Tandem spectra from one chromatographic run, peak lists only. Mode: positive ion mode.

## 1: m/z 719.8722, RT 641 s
| m/z | rel. int. |
|---|---|
| 158.965 | 49 |
| 173.031 | 16 |
| 174.955 | 16 |
| 200.952 | 27 |
| 226.954 | 100 |
| 242.975 | 15 |
| 244.976 | 26 |
| 310.924 | 29 |
| 333.955 | 15 |
| 336.934 | 15 |
| 378.918 | 38 |
| 379.921 | 15 |
| 380.953 | 17 |
| 419.263 | 14 |
| 449.344 | 16 |
| 586.861 | 15 |
| 624.784 | 17 |
| 717.671 | 19 |

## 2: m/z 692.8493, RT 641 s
| m/z | rel. int. |
|---|---|
| 135.005 | 14 |
| 158.968 | 24 |
| 200.950 | 38 |
| 216.927 | 20 |
| 218.921 | 24 |
| 226.951 | 100 |
| 227.952 | 13 |
| 243.940 | 12 |
| 244.982 | 14 |
| 275.266 | 16 |
| 330.280 | 12 |
| 336.926 | 17 |
| 349.902 | 15 |
| 353.021 | 13 |
| 353.906 | 13 |
| 354.902 | 12 |
| 362.920 | 12 |
| 447.375 | 14 |

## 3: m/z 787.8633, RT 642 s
| m/z | rel. int. |
|---|---|
| 158.962 | 19 |
| 200.950 | 57 |
| 201.951 | 18 |
| 226.950 | 100 |
| 235.095 | 17 |
| 270.984 | 34 |
| 285.036 | 23 |
| 294.936 | 33 |
| 336.929 | 29 |
| 363.939 | 21 |
| 369.034 | 16 |
| 379.917 | 25 |
| 405.862 | 20 |
| 446.155 | 16 |
| 446.905 | 21 |
| 504.882 | 24 |
| 574.978 | 18 |
| 682.502 | 18 |

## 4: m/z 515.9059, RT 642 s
| m/z | rel. int. |
|---|---|
| 104.987 | 18 |
| 107.967 | 22 |
| 158.965 | 100 |
| 175.044 | 15 |
| 175.935 | 17 |
| 184.892 | 16 |
| 197.978 | 26 |
| 200.945 | 18 |
| 226.961 | 27 |
| 256.962 | 20 |
| 286.846 | 18 |
| 324.336 | 18 |
| 383.167 | 20 |
| 403.284 | 16 |
| 456.220 | 16 |
| 496.289 | 17 |
| 513.414 | 17 |
| 514.299 | 23 |

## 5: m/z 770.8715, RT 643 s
| m/z | rel. int. |
|---|---|
| 90.980 | 7 |
| 158.966 | 5 |
| 163.070 | 6 |
| 184.070 | 5 |
| 226.951 | 100 |
| 227.951 | 13 |
| 228.952 | 7 |
| 249.145 | 6 |
| 294.939 | 18 |
| 298.916 | 7 |
| 362.927 | 38 |
| 363.933 | 10 |
| 401.945 | 5 |
| 406.286 | 6 |
| 430.911 | 23 |
| 434.938 | 7 |
| 498.908 | 5 |
| 566.878 | 10 |

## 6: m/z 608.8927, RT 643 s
| m/z | rel. int. |
|---|---|
| 139.964 | 12 |
| 200.951 | 60 |
| 226.952 | 15 |
| 268.969 | 18 |
| 270.976 | 16 |
| 336.927 | 100 |
| 362.917 | 28 |
| 393.294 | 15 |
| 401.927 | 18 |
| 404.914 | 57 |
| 433.362 | 13 |
| 446.901 | 12 |
| 452.193 | 12 |
| 472.897 | 16 |
| 473.145 | 15 |
| 605.295 | 13 |
| 605.398 | 11 |
| 607.373 | 12 |

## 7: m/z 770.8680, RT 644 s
| m/z | rel. int. |
|---|---|
| 158.962 | 14 |
| 226.951 | 98 |
| 227.955 | 21 |
| 266.954 | 13 |
| 294.944 | 21 |
| 362.926 | 73 |
| 403.297 | 12 |
| 430.913 | 73 |
| 431.952 | 15 |
| 484.387 | 18 |
| 498.902 | 100 |
| 500.813 | 13 |
| 547.126 | 15 |
| 564.868 | 13 |
| 566.895 | 31 |
| 633.754 | 12 |
| 634.886 | 13 |
| 655.923 | 13 |

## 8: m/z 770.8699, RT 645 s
| m/z | rel. int. |
|---|---|
| 158.966 | 20 |
| 174.940 | 8 |
| 216.926 | 8 |
| 226.953 | 100 |
| 227.962 | 7 |
| 244.993 | 8 |
| 265.967 | 7 |
| 294.941 | 20 |
| 357.159 | 8 |
| 362.929 | 48 |
| 363.932 | 15 |
| 430.918 | 54 |
| 495.298 | 8 |
| 498.913 | 13 |
| 499.911 | 7 |
| 708.833 | 7 |
| 712.626 | 7 |
| 768.502 | 9 |

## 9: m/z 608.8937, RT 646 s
| m/z | rel. int. |
|---|---|
| 135.001 | 17 |
| 158.967 | 15 |
| 161.022 | 13 |
| 177.121 | 16 |
| 200.953 | 100 |
| 226.954 | 37 |
| 242.927 | 13 |
| 252.874 | 15 |
| 263.164 | 13 |
| 265.961 | 17 |
| 268.949 | 17 |
| 270.978 | 21 |
| 283.263 | 12 |
| 294.943 | 12 |
| 336.926 | 20 |
| 362.931 | 12 |
| 375.942 | 13 |
| 576.389 | 14 |

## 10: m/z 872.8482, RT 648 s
| m/z | rel. int. |
|---|---|
| 158.961 | 24 |
| 226.952 | 100 |
| 242.925 | 13 |
| 279.096 | 14 |
| 282.224 | 15 |
| 379.913 | 13 |
| 430.923 | 12 |
| 443.946 | 13 |
| 609.466 | 14 |
| 633.793 | 14 |
| 734.818 | 19 |
| 744.850 | 13 |
| 770.850 | 17 |
| 795.101 | 15 |
| 795.876 | 12 |
| 818.742 | 14 |
| 820.771 | 13 |
| 871.182 | 16 |

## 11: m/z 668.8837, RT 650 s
| m/z | rel. int. |
|---|---|
| 141.166 | 19 |
| 158.963 | 65 |
| 226.952 | 100 |
| 270.977 | 19 |
| 294.942 | 18 |
| 295.940 | 17 |
| 420.823 | 16 |
| 430.903 | 19 |
| 451.868 | 14 |
| 477.316 | 14 |
| 535.429 | 18 |
| 598.880 | 14 |
| 620.426 | 15 |
| 624.806 | 14 |
| 629.375 | 26 |
| 634.865 | 14 |
| 641.849 | 16 |
| 666.345 | 17 |

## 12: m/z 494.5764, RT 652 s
| m/z | rel. int. |
|---|---|
| 134.999 | 52 |
| 158.959 | 56 |
| 162.938 | 71 |
| 175.946 | 44 |
| 218.921 | 51 |
| 226.951 | 59 |
| 259.100 | 52 |
| 322.206 | 70 |
| 328.257 | 50 |
| 348.897 | 39 |
| 357.149 | 100 |
| 359.168 | 82 |
| 365.148 | 57 |
| 432.332 | 69 |
| 434.316 | 46 |
| 449.291 | 39 |
| 475.300 | 40 |
| 492.323 | 70 |

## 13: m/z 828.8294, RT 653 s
| m/z | rel. int. |
|---|---|
| 158.963 | 15 |
| 216.918 | 15 |
| 226.953 | 100 |
| 292.227 | 16 |
| 309.208 | 18 |
| 336.933 | 19 |
| 352.899 | 23 |
| 397.248 | 14 |
| 420.887 | 19 |
| 422.897 | 22 |
| 430.912 | 30 |
| 472.921 | 16 |
| 556.850 | 17 |
| 557.099 | 14 |
| 573.799 | 14 |
| 579.826 | 15 |
| 600.850 | 13 |
| 652.466 | 15 |

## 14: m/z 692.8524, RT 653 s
| m/z | rel. int. |
|---|---|
| 158.968 | 14 |
| 216.923 | 30 |
| 226.951 | 100 |
| 284.913 | 13 |
| 287.153 | 13 |
| 294.946 | 20 |
| 298.923 | 13 |
| 336.926 | 13 |
| 349.905 | 13 |
| 352.905 | 15 |
| 363.048 | 13 |
| 389.295 | 13 |
| 405.048 | 15 |
| 540.900 | 13 |
| 559.314 | 15 |
| 630.560 | 15 |
| 685.124 | 14 |
| 689.350 | 14 |

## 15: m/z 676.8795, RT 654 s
| m/z | rel. int. |
|---|---|
| 129.994 | 11 |
| 200.952 | 100 |
| 200.986 | 12 |
| 201.952 | 16 |
| 226.950 | 33 |
| 265.964 | 18 |
| 268.957 | 11 |
| 270.982 | 21 |
| 336.931 | 29 |
| 338.929 | 11 |
| 338.966 | 11 |
| 347.234 | 11 |
| 378.894 | 12 |
| 379.320 | 11 |
| 501.480 | 14 |
| 515.920 | 11 |
| 542.948 | 11 |
| 673.490 | 11 |

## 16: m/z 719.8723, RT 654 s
| m/z | rel. int. |
|---|---|
| 200.949 | 27 |
| 226.954 | 100 |
| 229.007 | 16 |
| 242.925 | 15 |
| 243.945 | 22 |
| 270.992 | 19 |
| 294.935 | 19 |
| 309.002 | 14 |
| 311.955 | 17 |
| 378.912 | 24 |
| 404.912 | 19 |
| 430.909 | 15 |
| 520.813 | 15 |
| 535.425 | 21 |
| 600.879 | 14 |
| 686.438 | 14 |
| 697.846 | 18 |
| 717.609 | 14 |

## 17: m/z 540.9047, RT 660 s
| m/z | rel. int. |
|---|---|
| 135.002 | 18 |
| 140.958 | 14 |
| 149.060 | 14 |
| 158.962 | 18 |
| 197.970 | 13 |
| 200.952 | 100 |
| 226.954 | 13 |
| 270.979 | 14 |
| 303.170 | 9 |
| 310.936 | 11 |
| 312.324 | 10 |
| 407.235 | 12 |
| 437.304 | 12 |
| 456.343 | 11 |
| 475.349 | 12 |
| 510.317 | 10 |
| 538.589 | 15 |
| 539.329 | 11 |

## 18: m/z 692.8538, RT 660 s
| m/z | rel. int. |
|---|---|
| 90.978 | 13 |
| 129.990 | 15 |
| 158.963 | 19 |
| 200.954 | 58 |
| 216.918 | 13 |
| 226.950 | 100 |
| 285.103 | 11 |
| 288.886 | 10 |
| 299.154 | 15 |
| 304.996 | 13 |
| 352.894 | 19 |
| 366.885 | 11 |
| 404.918 | 11 |
| 418.061 | 10 |
| 420.882 | 12 |
| 430.910 | 19 |
| 437.213 | 10 |
| 594.831 | 11 |

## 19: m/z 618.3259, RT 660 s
| m/z | rel. int. |
|---|---|
| 158.963 | 19 |
| 211.034 | 15 |
| 213.952 | 15 |
| 218.009 | 16 |
| 226.955 | 48 |
| 289.177 | 16 |
| 315.062 | 40 |
| 316.056 | 18 |
| 317.066 | 21 |
| 333.071 | 44 |
| 335.072 | 20 |
| 401.919 | 16 |
| 447.926 | 15 |
| 521.230 | 100 |
| 522.227 | 40 |
| 523.227 | 38 |
| 549.400 | 15 |
| 577.292 | 27 |

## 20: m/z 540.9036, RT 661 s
| m/z | rel. int. |
|---|---|
| 129.987 | 22 |
| 135.002 | 43 |
| 158.961 | 27 |
| 177.094 | 18 |
| 200.953 | 100 |
| 203.959 | 18 |
| 226.948 | 31 |
| 234.110 | 14 |
| 243.950 | 13 |
| 265.956 | 14 |
| 267.116 | 16 |
| 268.850 | 14 |
| 318.165 | 19 |
| 358.178 | 17 |
| 381.195 | 19 |
| 471.340 | 15 |
| 538.345 | 16 |
| 538.534 | 18 |

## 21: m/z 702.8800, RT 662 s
| m/z | rel. int. |
|---|---|
| 132.988 | 3 |
| 136.112 | 3 |
| 143.083 | 3 |
| 150.128 | 3 |
| 158.966 | 12 |
| 201.966 | 3 |
| 226.953 | 100 |
| 227.951 | 6 |
| 294.943 | 9 |
| 295.947 | 4 |
| 311.031 | 4 |
| 352.892 | 3 |
| 362.929 | 26 |
| 430.919 | 13 |
| 430.993 | 3 |
| 474.894 | 3 |
| 501.900 | 3 |
| 678.448 | 3 |

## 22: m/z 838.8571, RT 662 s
| m/z | rel. int. |
|---|---|
| 145.958 | 9 |
| 226.952 | 44 |
| 227.955 | 8 |
| 294.943 | 22 |
| 362.927 | 67 |
| 363.931 | 14 |
| 369.195 | 8 |
| 391.014 | 9 |
| 428.023 | 8 |
| 430.915 | 100 |
| 437.891 | 9 |
| 498.907 | 37 |
| 558.867 | 8 |
| 566.903 | 17 |
| 567.904 | 8 |
| 634.870 | 12 |
| 711.286 | 9 |
| 770.840 | 13 |

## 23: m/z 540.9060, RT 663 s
| m/z | rel. int. |
|---|---|
| 107.969 | 17 |
| 129.987 | 19 |
| 132.991 | 15 |
| 133.984 | 12 |
| 135.004 | 15 |
| 135.050 | 15 |
| 192.078 | 13 |
| 200.954 | 100 |
| 201.957 | 15 |
| 202.996 | 14 |
| 226.954 | 36 |
| 269.976 | 16 |
| 277.185 | 12 |
| 336.933 | 15 |
| 375.115 | 13 |
| 475.306 | 11 |
| 538.312 | 14 |
| 538.589 | 11 |

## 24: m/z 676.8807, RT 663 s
| m/z | rel. int. |
|---|---|
| 158.965 | 19 |
| 200.950 | 32 |
| 207.134 | 17 |
| 226.952 | 35 |
| 227.958 | 17 |
| 310.943 | 22 |
| 336.927 | 100 |
| 338.968 | 21 |
| 339.032 | 17 |
| 362.929 | 25 |
| 366.912 | 22 |
| 401.935 | 17 |
| 404.919 | 56 |
| 430.919 | 25 |
| 472.904 | 50 |
| 474.547 | 23 |
| 583.897 | 17 |
| 674.581 | 17 |

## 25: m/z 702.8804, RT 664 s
| m/z | rel. int. |
|---|---|
| 158.963 | 10 |
| 221.123 | 5 |
| 226.952 | 100 |
| 227.954 | 10 |
| 243.938 | 4 |
| 293.245 | 4 |
| 294.940 | 15 |
| 362.926 | 25 |
| 364.928 | 4 |
| 371.163 | 4 |
| 379.917 | 4 |
| 430.912 | 11 |
| 432.924 | 4 |
| 433.853 | 4 |
| 498.908 | 5 |
| 529.341 | 4 |
| 634.881 | 4 |
| 700.915 | 5 |

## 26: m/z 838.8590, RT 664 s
| m/z | rel. int. |
|---|---|
| 151.078 | 8 |
| 158.965 | 18 |
| 200.960 | 10 |
| 226.954 | 72 |
| 227.953 | 8 |
| 242.930 | 9 |
| 244.971 | 9 |
| 270.971 | 9 |
| 294.943 | 43 |
| 362.033 | 8 |
| 362.930 | 54 |
| 363.931 | 10 |
| 430.913 | 100 |
| 431.907 | 14 |
| 432.941 | 12 |
| 498.899 | 25 |
| 499.905 | 11 |
| 566.883 | 19 |

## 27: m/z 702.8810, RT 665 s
| m/z | rel. int. |
|---|---|
| 158.966 | 12 |
| 226.953 | 100 |
| 227.959 | 4 |
| 228.950 | 10 |
| 242.932 | 8 |
| 294.938 | 16 |
| 295.942 | 11 |
| 298.030 | 4 |
| 361.206 | 4 |
| 362.927 | 26 |
| 363.935 | 10 |
| 364.929 | 4 |
| 401.051 | 4 |
| 419.153 | 4 |
| 430.914 | 11 |
| 431.919 | 5 |
| 498.889 | 7 |
| 634.893 | 4 |

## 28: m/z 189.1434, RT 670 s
| m/z | rel. int. |
|---|---|
| 91.056 | 14 |
| 100.957 | 10 |
| 106.907 | 11 |
| 130.062 | 13 |
| 131.070 | 14 |
| 134.042 | 13 |
| 134.098 | 100 |
| 135.102 | 15 |
| 147.105 | 11 |
| 148.117 | 18 |
| 149.120 | 96 |
| 150.127 | 13 |
| 159.093 | 16 |
| 171.096 | 14 |
| 172.105 | 11 |
| 173.104 | 11 |
| 174.121 | 18 |
| 175.126 | 16 |

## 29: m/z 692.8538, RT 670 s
| m/z | rel. int. |
|---|---|
| 135.006 | 17 |
| 158.965 | 26 |
| 200.954 | 28 |
| 216.922 | 45 |
| 217.034 | 18 |
| 226.953 | 100 |
| 270.976 | 18 |
| 284.911 | 42 |
| 330.237 | 17 |
| 334.274 | 15 |
| 352.899 | 17 |
| 354.905 | 16 |
| 362.936 | 20 |
| 385.188 | 19 |
| 430.913 | 16 |
| 472.904 | 25 |
| 485.360 | 20 |
| 622.417 | 15 |

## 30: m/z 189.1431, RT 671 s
| m/z | rel. int. |
|---|---|
| 119.079 | 4 |
| 120.001 | 9 |
| 120.076 | 8 |
| 121.087 | 12 |
| 130.065 | 9 |
| 134.097 | 100 |
| 135.099 | 17 |
| 135.868 | 3 |
| 144.087 | 12 |
| 145.087 | 7 |
| 149.119 | 19 |
| 150.127 | 12 |
| 159.094 | 14 |
| 160.116 | 13 |
| 172.110 | 7 |
| 173.106 | 10 |
| 174.114 | 22 |
| 175.134 | 9 |

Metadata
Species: Acropora yongei
Acquired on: maXis
Material: coral tissue extract
Method: C18 UPLC, positive ESI, maXis Q-TOF
Extract: 70% methanol
Data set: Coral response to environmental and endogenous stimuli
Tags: coral, bleaching, growth, ontogeny
MassIVE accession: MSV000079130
